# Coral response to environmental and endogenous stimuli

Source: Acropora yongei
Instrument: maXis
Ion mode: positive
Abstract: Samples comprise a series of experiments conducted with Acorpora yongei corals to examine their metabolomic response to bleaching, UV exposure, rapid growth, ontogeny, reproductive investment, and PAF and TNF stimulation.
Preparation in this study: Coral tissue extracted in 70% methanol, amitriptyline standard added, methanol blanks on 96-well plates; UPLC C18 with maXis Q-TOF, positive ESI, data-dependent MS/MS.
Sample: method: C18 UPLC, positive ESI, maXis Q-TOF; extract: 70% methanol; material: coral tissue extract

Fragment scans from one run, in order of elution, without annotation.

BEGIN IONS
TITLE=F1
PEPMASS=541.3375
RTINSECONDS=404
123.113 12
133.106 11
153.064 14
155.085 11
166.066 12
184.070 11
187.129 14
235.062 31
253.073 12
270.319 12
271.085 16
339.105 13
371.230 13
395.453 14
421.199 12
433.145 11
481.232 13
541.337 100
END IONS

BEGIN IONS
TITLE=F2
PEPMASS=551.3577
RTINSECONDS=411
104.109 5
150.124 5
169.935 5
176.993 6
184.073 42
207.993 10
289.095 5
307.028 5
308.110 6
312.120 5
367.315 8
391.127 6
443.255 5
461.260 9
462.263 16
463.279 5
488.299 5
551.352 100
END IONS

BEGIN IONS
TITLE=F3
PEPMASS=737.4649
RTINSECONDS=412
184.072 6
363.214 71
364.214 9
373.236 7
374.234 3
397.233 100
398.239 20
399.245 10
401.220 8
END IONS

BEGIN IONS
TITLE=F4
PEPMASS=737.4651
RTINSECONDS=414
184.071 16
185.082 9
307.220 8
341.204 15
343.185 7
357.698 9
363.215 100
364.213 17
371.227 8
373.231 25
389.218 10
390.254 8
397.234 97
398.235 32
399.251 12
400.262 8
401.226 15
706.429 8
END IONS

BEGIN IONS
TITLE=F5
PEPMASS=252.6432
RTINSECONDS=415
118.920 45
130.063 7
136.930 100
139.009 7
146.953 13
154.904 8
154.940 49
156.947 8
162.943 9
165.093 8
172.953 23
174.948 21
175.955 13
180.956 8
192.956 10
210.965 19
211.977 13
221.079 8
END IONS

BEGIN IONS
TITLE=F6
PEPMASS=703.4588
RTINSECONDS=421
184.071 14
327.191 45
328.196 16
397.233 4
399.250 100
400.254 32
401.245 6
700.508 3
END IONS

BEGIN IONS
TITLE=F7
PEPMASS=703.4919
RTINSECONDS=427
144.095 5
265.156 6
342.143 5
355.223 100
356.228 23
369.197 18
369.238 8
371.223 37
372.221 12
372.252 7
373.236 27
374.232 8
387.218 10
393.235 8
399.249 13
461.347 5
535.153 5
638.305 5
END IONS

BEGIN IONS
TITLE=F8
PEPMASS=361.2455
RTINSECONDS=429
102.950 35
104.967 51
106.094 22
120.997 22
122.975 37
128.061 18
131.089 19
133.101 64
141.074 20
144.085 21
151.113 18
161.027 19
185.131 20
189.040 20
231.027 23
316.169 26
359.263 100
361.244 43
END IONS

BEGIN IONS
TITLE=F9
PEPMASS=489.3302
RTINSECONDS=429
104.107 9
109.062 10
122.979 15
195.006 10
266.190 9
334.146 10
377.172 9
391.163 11
403.228 10
405.212 9
418.235 11
423.395 9
430.381 10
454.295 8
471.314 31
473.324 9
487.355 13
489.326 100
END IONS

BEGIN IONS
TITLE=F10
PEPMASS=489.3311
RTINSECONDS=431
135.113 7
149.075 8
158.965 7
176.992 11
201.127 9
211.138 9
221.114 7
226.045 8
264.184 7
312.933 7
320.334 15
322.153 8
373.674 8
403.308 7
417.149 8
422.033 10
471.315 26
489.326 100
END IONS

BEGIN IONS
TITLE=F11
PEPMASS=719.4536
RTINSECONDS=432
121.023 4
164.081 9
184.072 29
213.126 7
217.120 4
233.113 5
234.123 4
244.106 3
245.114 100
246.116 23
247.122 5
353.208 7
354.205 4
369.202 6
371.219 87
372.221 29
373.228 5
END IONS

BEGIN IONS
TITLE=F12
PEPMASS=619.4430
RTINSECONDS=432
171.113 4
184.075 8
185.077 3
193.081 3
203.068 5
213.109 4
227.063 3
227.183 3
243.055 4
252.933 3
281.185 3
299.173 5
332.842 3
365.183 4
413.207 4
443.757 4
590.218 3
619.442 100
END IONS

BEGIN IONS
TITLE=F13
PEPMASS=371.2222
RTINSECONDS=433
105.069 15
107.086 13
119.087 13
121.064 15
121.103 25
134.079 14
147.116 18
155.090 17
164.080 21
199.083 15
203.179 14
205.087 15
213.125 15
235.098 13
245.116 100
246.115 24
259.095 14
313.208 14
END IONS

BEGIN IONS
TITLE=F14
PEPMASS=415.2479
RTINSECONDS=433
91.049 23
95.052 26
117.032 23
131.100 29
141.064 25
145.098 23
150.129 46
184.074 32
242.098 23
248.949 25
249.077 26
270.117 23
277.136 24
287.123 23
299.163 34
327.156 100
328.165 30
397.236 29
END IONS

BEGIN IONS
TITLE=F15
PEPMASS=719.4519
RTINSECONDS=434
123.083 6
184.073 100
201.161 6
245.114 27
329.204 8
347.231 6
353.203 9
369.240 39
370.240 27
371.224 32
386.241 6
389.228 6
403.222 8
415.243 8
475.223 6
482.360 7
490.788 8
671.683 7
END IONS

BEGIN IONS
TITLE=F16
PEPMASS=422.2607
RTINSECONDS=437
131.003 10
131.086 4
149.010 5
184.101 4
186.099 4
212.111 4
221.119 62
223.118 4
353.207 16
354.216 10
367.194 23
368.203 6
385.202 4
385.274 7
386.271 6
403.282 100
404.284 20
405.289 7
END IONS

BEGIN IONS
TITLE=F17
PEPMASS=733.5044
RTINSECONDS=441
125.004 6
184.075 16
185.079 6
263.176 6
353.209 56
354.213 19
361.180 6
369.142 6
385.249 6
385.276 15
399.218 6
400.221 7
401.265 28
403.282 100
404.285 22
510.717 7
512.148 6
549.376 6
END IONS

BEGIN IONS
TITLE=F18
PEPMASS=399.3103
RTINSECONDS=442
105.072 6
109.101 4
124.118 4
137.057 5
145.093 4
147.009 4
153.123 4
165.165 3
199.165 4
202.099 4
213.002 6
217.106 4
221.104 4
332.223 4
367.205 4
379.250 3
397.224 4
399.307 100
END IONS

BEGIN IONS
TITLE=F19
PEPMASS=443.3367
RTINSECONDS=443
99.043 11
117.090 12
167.037 12
181.078 12
184.075 12
193.053 12
209.001 12
209.075 11
241.040 11
273.984 14
293.092 11
311.221 12
347.249 11
363.284 13
425.196 17
426.199 11
428.204 11
443.338 100
END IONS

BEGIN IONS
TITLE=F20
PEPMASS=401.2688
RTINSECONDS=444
105.069 14
109.097 15
133.097 14
147.043 16
147.099 17
149.101 15
151.113 15
164.115 17
175.113 16
181.126 15
199.148 15
221.082 16
221.111 14
239.180 15
285.133 14
385.285 14
399.307 100
401.263 58
END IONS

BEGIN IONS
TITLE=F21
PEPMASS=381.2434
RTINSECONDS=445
91.056 44
105.071 50
107.053 52
119.086 100
123.082 44
131.084 72
137.095 56
137.134 37
145.099 92
159.114 38
169.099 57
173.131 40
174.127 77
179.145 57
187.108 40
227.173 37
293.218 40
381.246 59
END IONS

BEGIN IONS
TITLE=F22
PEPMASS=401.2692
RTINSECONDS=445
107.084 18
117.066 22
131.087 20
142.943 18
156.103 19
163.160 23
173.094 18
191.035 19
195.923 20
209.128 19
261.141 20
283.255 19
311.235 19
367.201 18
369.210 18
371.194 18
399.303 33
401.264 100
END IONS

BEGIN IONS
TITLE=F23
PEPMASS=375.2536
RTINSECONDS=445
93.002 16
97.992 15
105.069 17
121.099 14
123.082 25
133.104 18
139.007 15
144.090 14
145.105 16
149.021 15
155.090 15
173.132 15
175.040 17
177.094 16
179.142 100
274.182 16
337.133 14
337.199 17
END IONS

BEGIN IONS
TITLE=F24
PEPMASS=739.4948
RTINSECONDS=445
126.057 5
197.092 5
204.144 5
213.112 5
288.917 6
314.152 5
357.233 8
381.239 100
382.245 25
383.250 8
385.234 9
386.249 5
392.274 5
396.305 6
401.265 36
402.271 19
403.273 11
606.090 6
END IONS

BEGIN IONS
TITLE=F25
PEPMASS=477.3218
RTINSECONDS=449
147.043 26
205.119 43
277.176 42
341.171 33
358.215 40
359.220 51
360.225 25
401.204 24
409.280 25
427.278 37
441.294 33
442.297 22
445.289 38
446.293 20
459.309 100
460.311 67
475.322 28
477.320 42
END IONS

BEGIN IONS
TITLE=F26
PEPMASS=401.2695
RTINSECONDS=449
101.059 19
107.045 12
107.086 14
123.051 13
129.052 13
151.059 15
155.053 18
182.119 16
204.087 13
221.112 21
261.168 14
283.241 16
341.176 76
342.176 15
360.176 14
385.370 14
399.309 67
401.265 100
END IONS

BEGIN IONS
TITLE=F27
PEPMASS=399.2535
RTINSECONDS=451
125.093 40
139.011 39
147.123 43
151.076 45
161.100 48
181.117 46
223.197 41
231.091 46
235.150 38
253.161 46
271.131 100
272.129 41
307.231 38
341.172 93
342.190 99
343.191 73
369.204 38
375.197 44
END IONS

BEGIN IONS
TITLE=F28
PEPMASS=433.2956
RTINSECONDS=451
153.059 17
171.006 16
183.127 16
184.073 42
187.119 20
285.164 16
299.192 17
339.283 24
353.290 16
377.203 16
383.254 46
385.273 25
393.346 18
401.258 33
403.270 29
415.283 100
416.287 26
433.292 75
END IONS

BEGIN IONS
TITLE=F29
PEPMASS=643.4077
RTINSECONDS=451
135.081 12
149.097 13
158.988 13
221.150 11
284.173 12
301.127 12
317.182 15
332.225 11
341.177 100
342.182 28
343.194 13
355.234 14
357.249 12
360.186 12
396.728 14
432.734 13
457.308 12
593.321 15
END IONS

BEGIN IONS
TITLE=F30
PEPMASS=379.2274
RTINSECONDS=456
95.049 21
111.044 27
119.094 22
120.087 23
121.101 24
123.079 37
131.086 60
133.102 29
144.090 21
153.023 21
159.115 29
163.111 28
173.130 21
177.168 22
179.143 100
247.109 21
301.085 23
335.195 21
END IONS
